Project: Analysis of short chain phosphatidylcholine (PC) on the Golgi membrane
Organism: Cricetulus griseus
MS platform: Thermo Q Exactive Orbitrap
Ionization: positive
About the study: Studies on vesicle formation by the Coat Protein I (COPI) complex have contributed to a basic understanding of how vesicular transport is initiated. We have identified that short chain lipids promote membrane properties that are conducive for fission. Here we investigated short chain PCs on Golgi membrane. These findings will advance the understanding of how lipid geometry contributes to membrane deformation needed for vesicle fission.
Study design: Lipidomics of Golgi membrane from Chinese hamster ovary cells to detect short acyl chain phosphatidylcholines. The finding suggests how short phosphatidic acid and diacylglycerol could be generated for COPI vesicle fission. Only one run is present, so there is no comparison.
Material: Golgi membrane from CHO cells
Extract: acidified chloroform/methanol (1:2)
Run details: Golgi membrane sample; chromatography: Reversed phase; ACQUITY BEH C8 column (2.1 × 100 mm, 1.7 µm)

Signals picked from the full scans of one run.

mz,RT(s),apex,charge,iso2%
744.4913,1028,3.7e5,-,-
688.5275,1029,2.4e6,-,-
736.5848,1029,2.1e6,-,-
810.5272,1029,1.8e6,1,-
653.4543,1029,9.7e5,-,-
503.1069,1029,7.1e5,-,-
511.3771,1029,4.0e5,-,-
599.5027,1031,2.3e6,1,-
676.4701,1031,1.2e6,2,-
827.4752,1031,8.0e5,-,-
467.4092,1031,7.3e5,-,-
351.5923,1032,3.5e6,3,-
627.2867,1032,3.2e6,1,-
750.5642,1032,3.1e6,1,-
411.3828,1032,2.5e6,1,-
437.4349,1032,1.0e6,-,-
508.8966,1032,8.7e5,-,-
728.5202,1034,4.5e6,1,-
707.0318,1034,9.5e5,1,-
748.5124,1034,9.3e5,-,-
449.4347,1034,5.5e5,-,-
393.3721,1034,4.6e5,-,-
703.6262,1035,2.5e6,-,-
689.5318,1035,1.2e6,-,-
661.5297,1035,1.2e6,-,-
704.0698,1035,8.6e5,-,-
359.2576,1035,8.3e5,-,-
706.0284,1035,7.7e5,-,-
314.2767,1035,7.1e5,-,-
714.5069,1036,2.4e6,1,-
786.5280,1036,2.1e6,1,-
367.2262,1036,1.7e6,-,-
856.5853,1036,1.4e6,1,-
739.3736,1036,9.7e5,-,-
886.5521,1036,9.3e5,-,-
738.5410,1036,6.8e5,-,-
272.8237,1036,3.4e5,-,-
768.5525,1038,3.0e6,1,-
774.5266,1038,1.8e6,-,-
540.2721,1038,1.2e6,-,-
780.5187,1038,1.1e6,-,-
818.5703,1038,9.6e5,1,-
738.5067,1039,3.9e6,1,-
313.2733,1039,3.4e6,-,-
676.5280,1039,3.4e6,1,-
843.4696,1039,1.3e6,-,-
794.5319,1039,7.9e5,-,-
725.4671,1039,7.6e5,-,-
581.4933,1039,7.3e5,-,-
792.5153,1039,7.2e5,-,-
762.5987,1041,8.4e5,-,-
563.5029,1041,8.0e5,-,-
405.4091,1041,6.2e5,-,-
776.5812,1042,3.2e6,1,-
445.3673,1042,2.0e6,1,-
763.4448,1042,8.5e5,-,-
435.4194,1044,3.0e6,1,-
487.4178,1044,1.8e6,-,-
541.3806,1044,1.1e6,-,-
845.6188,1044,8.1e5,-,-
754.5347,1045,5.2e6,1,-
766.5970,1045,4.1e6,1,-
862.6241,1045,2.6e6,1,-
714.5429,1045,2.6e6,1,-
534.8834,1045,2.1e6,2,-
865.5698,1045,5.6e5,-,-
794.5691,1046,4.0e6,1,-
551.5035,1046,3.8e6,1,-
607.5077,1046,2.3e6,-,-
747.4491,1046,2.2e6,-,-
664.4915,1046,2.1e6,1,-
732.0127,1046,1.9e6,-,-
385.2733,1046,1.9e6,-,-
824.5439,1046,1.9e6,-,-
775.5478,1046,1.8e6,-,-
734.0826,1046,1.4e6,-,-
244.8076,1046,1.3e6,-,-
702.5093,1046,1.3e6,-,-
770.5100,1046,8.0e5,-,-
243.8433,1046,3.5e5,-,-
685.6244,1048,4.4e6,1,-
665.6549,1048,1.4e6,-,-
713.5109,1048,1.3e6,-,-
493.4974,1048,9.6e5,-,-
215.0885,1048,3.4e5,-,-
904.5910,1049,3.8e6,-,-
652.5379,1049,1.9e6,-,-
757.3871,1049,1.5e6,-,-
713.4677,1049,1.2e6,-,-
590.5225,1049,8.6e5,-,-
419.4243,1051,1.3e6,-,-
724.5704,1051,1.2e6,-,-
454.4615,1051,1.0e6,-,-
702.5429,1052,4.0e6,-,-
468.3080,1052,2.7e6,-,-
739.5263,1052,1.9e6,-,-
672.5404,1052,9.9e5,-,-
740.5576,1054,3.9e6,1,-
880.5901,1054,2.5e6,-,-
536.5034,1054,1.8e6,-,-
533.4926,1054,1.7e6,1,-
492.2717,1054,1.2e6,-,-
662.2324,1054,1.2e6,-,-
759.1298,1054,1.2e6,-,-
765.4617,1054,1.1e6,-,-
781.5537,1054,1.0e6,-,-
566.2876,1055,3.1e6,1,-
759.5001,1055,2.7e6,-,-
340.0041,1055,1.7e6,-,-
500.2768,1055,1.5e6,-,-
362.2765,1055,1.4e6,-,-
532.4106,1055,1.4e6,-,-
219.1739,1055,1.3e6,-,-
624.2766,1055,1.3e6,-,-
214.0839,1055,6.3e5,-,-
222.0492,1055,4.7e5,-,-
520.5083,1056,3.2e6,1,-
549.4873,1056,2.7e6,1,-
737.5882,1056,2.5e6,-,-
843.4706,1056,2.5e6,-,-
449.4347,1056,2.4e6,-,-
749.4668,1056,1.8e6,-,-
267.2678,1056,9.5e5,-,-
752.5584,1058,1.7e6,-,-
633.5233,1058,1.2e6,-,-
512.1969,1058,1.2e6,-,-
833.5499,1058,7.3e5,-,-
264.2681,1058,4.8e5,-,-
651.5340,1059,4.0e6,-,-
727.4822,1059,3.5e6,1,-
881.5929,1059,1.5e6,-,-
615.5350,1059,1.4e6,-,-
543.3959,1059,1.1e6,-,-
365.3045,1059,7.9e5,-,-
450.4382,1061,1.1e6,-,-
359.2572,1061,8.1e5,-,-
447.3956,1061,4.6e5,-,-
361.2731,1062,4.8e6,-,-
324.2892,1062,4.2e6,1,-
494.3238,1062,3.4e6,1,-
730.5705,1062,3.3e6,1,-
754.5740,1062,2.5e6,1,-
905.5936,1062,2.3e6,-,-
559.5081,1062,1.9e6,1,-
728.5576,1062,1.7e6,-,-
520.4359,1062,1.7e6,-,-
496.3031,1062,1.4e6,-,-
366.1391,1062,1.1e6,-,-
862.5596,1062,8.4e5,-,-
518.2875,1062,7.3e5,-,-
609.5238,1064,5.0e6,1,23
568.3034,1064,3.5e6,1,-
657.2350,1064,3.4e6,1,-
698.5118,1064,2.8e6,1,-
850.5580,1064,2.2e6,1,-
581.4925,1064,1.4e6,-,-
337.2732,1064,1.4e6,-,-
274.0917,1064,9.3e5,-,-
506.4926,1065,2.8e6,-,-
770.5667,1065,2.2e6,-,-
776.2319,1065,2.1e6,-,-
350.3047,1065,2.0e6,-,-
507.4963,1065,2.0e6,-,-
807.5077,1065,1.8e6,-,-
823.6029,1065,1.7e6,-,-
285.2419,1065,1.4e6,-,-
585.5228,1065,1.2e6,-,-
409.4035,1065,1.0e6,-,-
825.5760,1065,9.7e5,-,-
393.4085,1065,4.5e5,-,-
391.3926,1065,4.2e5,-,-
672.4953,1065,3.5e5,-,-
820.5832,1066,4.9e6,1,-
591.5343,1066,4.4e6,1,-
777.5465,1066,4.2e6,-,-
889.5760,1066,3.3e6,1,-
780.6118,1066,2.9e6,1,-
368.2341,1066,2.9e6,-,-
521.5287,1066,2.2e6,-,-
367.2262,1066,1.8e6,-,-
826.5583,1066,1.8e6,1,-
341.3044,1066,1.7e6,-,-
848.6164,1066,1.5e6,-,-
710.5126,1066,1.5e6,-,-
906.6031,1066,1.4e6,-,-
788.5979,1066,1.4e6,-,-
635.5388,1066,1.1e6,-,-
779.5770,1066,1.1e6,-,-
764.6153,1066,1.1e6,-,-
463.4504,1066,8.5e5,-,-
852.5708,1066,8.0e5,-,-
686.1821,1068,3.3e6,-,-
687.1833,1068,2.4e6,-,-
842.6257,1068,2.2e6,-,-
688.1815,1068,2.0e6,-,-
799.6044,1069,3.5e6,-,-
815.5631,1069,2.7e6,-,-
495.4400,1069,2.7e6,-,-
743.6056,1069,1.4e6,-,-
520.3385,1069,1.3e6,-,-
756.5876,1069,1.0e6,-,-
796.5814,1071,5.0e6,1,-
648.4960,1071,4.6e6,1,-
824.6141,1071,3.0e6,1,-
452.2768,1071,2.1e6,-,-
882.6043,1071,1.9e6,-,-
544.3396,1071,1.4e6,-,-
526.2928,1072,3.8e6,1,-
618.5548,1072,2.0e6,-,-
756.5516,1072,1.3e6,-,-
734.0476,1072,1.0e6,-,-
735.1035,1072,9.8e5,-,-
716.2287,1073,4.9e6,-,-
865.5812,1073,4.3e6,1,-
704.5241,1073,4.1e6,1,-
537.5241,1073,4.0e6,-,-
655.3175,1073,3.8e6,-,-
793.5579,1073,3.7e6,-,-
718.2287,1073,3.7e6,-,-
451.4504,1073,1.9e6,-,-
625.5188,1073,1.5e6,1,-
214.0839,1073,6.4e5,-,-
242.8766,1073,3.5e5,-,-
717.2288,1075,3.9e6,-,-
822.5986,1075,3.0e6,-,-
617.5506,1075,2.9e6,-,-
521.4561,1075,2.8e6,-,-
800.6124,1075,1.5e6,-,-
813.6079,1075,1.3e6,-,-
580.5367,1075,5.4e5,-,-
607.5080,1076,1.8e6,-,-
556.4932,1076,1.6e6,-,-
737.5287,1076,1.3e6,-,-
385.2731,1076,1.2e6,-,-
502.2926,1078,3.8e6,1,-
765.6007,1078,1.0e6,-,-
215.0884,1078,3.5e5,-,-
528.3080,1079,2.2e6,-,-
434.2664,1079,1.6e6,-,-
478.2927,1079,6.5e5,-,-
533.4926,1081,2.7e6,-,-
761.4950,1081,2.4e6,-,-
736.5245,1081,1.7e6,-,-
220.4642,1081,1.6e6,-,-
730.5389,1082,4.3e6,1,-
692.5226,1082,1.9e6,-,-
656.2257,1083,4.2e6,-,-
657.2277,1083,2.9e6,-,-
761.1357,1083,2.4e6,1,-
658.2238,1083,2.3e6,-,-
563.5392,1085,1.7e6,-,-
264.2682,1085,1.5e6,-,-
496.3392,1086,4.5e6,1,-
364.2603,1086,4.2e6,1,-
787.6638,1086,2.8e6,-,-
559.5086,1086,2.3e6,-,-
311.2576,1086,2.3e6,-,-
340.2926,1086,2.0e6,-,-
547.4714,1086,1.4e6,-,-
787.5425,1088,4.5e6,-,-
484.2817,1088,3.1e6,-,-
361.2730,1088,2.8e6,1,-
655.5667,1088,2.2e6,-,-
512.1975,1088,1.8e6,-,-
324.2892,1088,1.7e6,-,-
387.2890,1088,1.5e6,-,-
841.5771,1088,1.3e6,-,-
266.2838,1088,1.3e6,-,-
662.5133,1088,9.7e5,-,-
350.3046,1088,9.5e5,-,-
214.0947,1088,6.9e5,-,-
460.2819,1088,6.0e5,-,-
510.2980,1088,5.1e5,-,-
609.5236,1089,4.1e6,1,-
860.6138,1089,2.8e6,-,-
762.5386,1089,2.2e6,1,-
787.1863,1089,2.1e6,-,-
337.2732,1089,1.3e6,-,-
201.9283,1089,1.2e6,-,-
566.2125,1089,1.2e6,-,-
825.6192,1089,6.8e5,-,-
201.2786,1089,4.1e5,-,-
587.5395,1091,3.1e6,1,-
806.6056,1091,3.0e6,-,-
643.5670,1091,1.7e6,-,-
852.5723,1091,1.7e6,-,-
608.5245,1091,1.6e6,-,-
390.2764,1092,2.6e6,-,-
340.0039,1092,1.8e6,-,-
564.5347,1092,1.3e6,-,-
892.6003,1092,1.1e6,-,-
465.4664,1092,6.0e5,-,-
463.4505,1092,6.0e5,-,-
593.5516,1092,4.8e5,-,-
537.5357,1093,3.8e6,1,-
548.5400,1093,2.1e6,1,-
824.6142,1093,1.9e6,-,-
531.4074,1093,1.5e6,-,-
366.1389,1093,1.3e6,-,-
690.2625,1093,1.3e6,-,-
522.3552,1095,4.6e6,-,-
862.6306,1095,2.8e6,1,-
477.4666,1095,2.3e6,-,-
808.6200,1095,2.1e6,-,-
712.5280,1095,1.7e6,-,-
807.6075,1095,1.6e6,-,-
547.5088,1095,5.6e5,-,-
619.5662,1096,1.8e6,-,-
542.2874,1096,1.5e6,-,-
566.5499,1096,3.9e5,-,-
828.5745,1098,1.8e6,-,-
363.2888,1098,7.9e5,-,-
583.4274,1099,4.6e6,1,-
891.5956,1099,2.8e6,-,-
747.5531,1099,2.7e6,-,-
842.5896,1099,1.7e6,-,-
454.2924,1099,1.6e6,-,-
523.3590,1099,1.5e6,-,-
754.6192,1099,5.6e5,-,-
231.9568,1099,4.8e5,-,-
558.5091,1101,4.9e6,1,-
627.5347,1101,2.7e6,1,-
534.5246,1101,2.2e6,-,-
530.3238,1101,1.4e6,-,-
908.6222,1101,1.0e6,-,-
744.0556,1101,5.5e5,-,-
764.5587,1102,4.2e6,1,-
693.3713,1102,4.2e6,1,-
829.6782,1102,1.9e6,1,-
550.6288,1102,1.4e6,-,-
746.0665,1102,1.3e6,-,-
803.6643,1102,1.1e6,-,-
620.5685,1102,1.0e6,-,-
747.1594,1102,7.8e5,-,-
657.5814,1103,2.0e6,-,-
535.5083,1103,1.2e6,-,-
461.4714,1103,1.1e6,-,-
830.5897,1105,1.9e6,-,-
849.5547,1105,1.8e6,-,-
850.6307,1105,1.0e6,-,-
658.5410,1105,8.6e5,-,-
809.6197,1105,7.0e5,-,-
645.4508,1106,2.7e6,1,-
491.4818,1106,2.3e6,-,-
574.4005,1106,1.6e6,-,-
496.5087,1106,1.2e6,-,-
591.5348,1106,1.0e6,-,-
661.4380,1108,3.6e6,-,-
567.4984,1108,3.4e6,-,-
684.5572,1108,1.9e6,-,-
963.9056,1108,1.5e6,-,-
436.2819,1108,1.4e6,-,-
575.5400,1108,4.5e5,-,-
683.3502,1109,4.6e6,1,-
266.2837,1109,3.3e6,1,-
563.5400,1109,2.9e6,1,-
585.4431,1109,2.7e6,1,-
645.5819,1109,2.7e6,1,-
728.5996,1109,2.3e6,-,-
831.5930,1109,1.1e6,-,-
502.2926,1111,2.5e6,-,-
524.5399,1111,2.1e6,1,-
563.5757,1111,1.4e6,-,-
846.6362,1111,1.4e6,-,-
617.5132,1111,1.1e6,-,-
292.2994,1111,1.1e6,-,-
703.0363,1111,7.0e5,-,-
593.5137,1112,4.3e6,1,-
826.6303,1112,4.1e6,1,-
720.5535,1112,3.4e6,1,-
634.5411,1112,2.6e6,-,-
635.5428,1112,2.0e6,-,-
847.6895,1112,1.7e6,-,-
789.2023,1112,1.7e6,-,-
389.3408,1112,1.4e6,-,-
788.0122,1112,1.3e6,-,-
200.6263,1112,1.1e6,-,-
308.2941,1112,1.0e6,-,-
657.2340,1112,3.9e5,-,-
387.2890,1112,3.3e5,-,-
690.5436,1113,4.7e6,1,14
740.5583,1113,4.6e6,1,-
445.2731,1113,2.8e6,1,-
501.3359,1113,2.3e6,1,-
462.4300,1113,2.2e6,1,-
465.4664,1113,8.9e5,-,-
944.7048,1115,2.4e6,1,-
590.5587,1115,1.6e6,-,-
423.2888,1115,1.4e6,-,-
613.4613,1115,1.3e6,1,-
643.5286,1115,1.3e6,-,-
572.5242,1115,9.4e5,-,-
817.6783,1115,7.2e5,-,-
352.3207,1115,4.0e5,-,-
660.5562,1116,4.7e6,1,-
537.4885,1116,3.2e6,1,-
337.2731,1116,3.0e6,1,-
790.2475,1116,2.5e6,1,52
589.5556,1116,2.3e6,-,-
520.3033,1116,1.6e6,-,-
